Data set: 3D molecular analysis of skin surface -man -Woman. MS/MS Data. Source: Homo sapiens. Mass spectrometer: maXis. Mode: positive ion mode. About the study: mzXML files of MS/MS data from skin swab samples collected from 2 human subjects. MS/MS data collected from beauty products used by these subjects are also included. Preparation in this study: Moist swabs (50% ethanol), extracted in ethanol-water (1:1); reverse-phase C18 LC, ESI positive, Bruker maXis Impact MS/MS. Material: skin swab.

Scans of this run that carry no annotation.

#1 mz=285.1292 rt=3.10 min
dominant: 285.1303. minor: 101.0588	129.0750	129.0949	161.9292	169.0226	232.0257	235.0883	243.2378. trace: 125.1061	135.0389	137.0607	154.0428	183.0917	190.9650	193.9550	198.7879	227.2278.

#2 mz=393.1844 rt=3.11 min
dominant: 393.1889. minor: 105.0731	207.0398	209.0463	248.2856	251.1254	267.1318	277.1014	284.1154	301.0955	305.0991	330.1740	337.0549	345.1039	352.1229	354.2098	375.0594	375.3523.

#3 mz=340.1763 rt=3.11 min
dominant: 340.1801. minor: 214.0218	254.1399	302.1896	323.1852	329.1871	329.6860. trace: 123.0467	160.0505	237.0912	247.1393	248.9635	267.1122	269.1130	318.0858	328.2638	329.2453	337.6726.

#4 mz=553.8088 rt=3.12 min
dominant: 553.8076. minor: 117.0443	143.1115	176.0331	187.1070	235.1097	242.1093	242.1403	296.2103	300.1830	321.1313	328.0908	531.3229	533.7339	537.9584	543.1312	544.0267	549.5786.

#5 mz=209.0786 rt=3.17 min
dominant: 75.0266	118.0411	130.0489	149.0937	157.0560	179.0560	209.0778. major: 105.0323	133.0619	137.0933	161.1021	162.1369	167.0723	177.0508	181.0803	182.8064	191.0754	207.0914.

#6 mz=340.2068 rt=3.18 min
dominant: 123.0842	173.0594	181.0562	191.1140	199.1219	205.0858	243.1575	262.9845	265.1707	289.0916	293.0743	301.0283	304.0675	306.1602	322.0877	325.0905	332.2602	338.1038.

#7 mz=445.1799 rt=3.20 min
dominant: 445.1863. major: 256.1489	303.0828	316.1417. minor: 156.0873	167.0748	184.0732	227.0927	255.0662	268.1052	289.0882	321.1812	347.0623	360.1939	371.1230	385.2447	414.2222	443.1192.

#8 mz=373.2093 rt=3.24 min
dominant: 211.1706. major: 109.1074	137.0979	155.9704	188.1073	241.1811	247.1297	265.1479	283.2706	351.1860	355.1616	362.2205	373.2112. minor: 107.0879	189.9843	212.1798	240.7887	355.1063.

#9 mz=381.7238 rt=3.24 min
dominant: 373.2239. major: 145.0128	166.0654	179.0080	218.0994	229.0522	265.1706	267.1674	291.1864	295.1987	297.1044	321.0134	324.1660	337.6797	361.0894	363.1723	370.7368	379.7410.

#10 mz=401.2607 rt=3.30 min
dominant: 395.2287. major: 133.0895	171.1197	232.1304	239.1273	241.0453	269.1327	283.1670	299.1564	318.1994	354.1462	384.2494	384.7450	393.2567	393.7440	395.7345	399.2403	399.2721.

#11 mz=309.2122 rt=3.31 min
dominant: 309.2142. major: 206.1512	251.2117. minor: 120.9410	126.0495	135.0482	189.1707	203.9616	224.0441	245.1567	252.2285	256.1076	267.1481	271.9904	274.1939	291.1391	292.1427	307.1494.

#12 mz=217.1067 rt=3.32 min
dominant: 217.1060. major: 162.0457. minor: 131.0016	149.0233	174.9891.
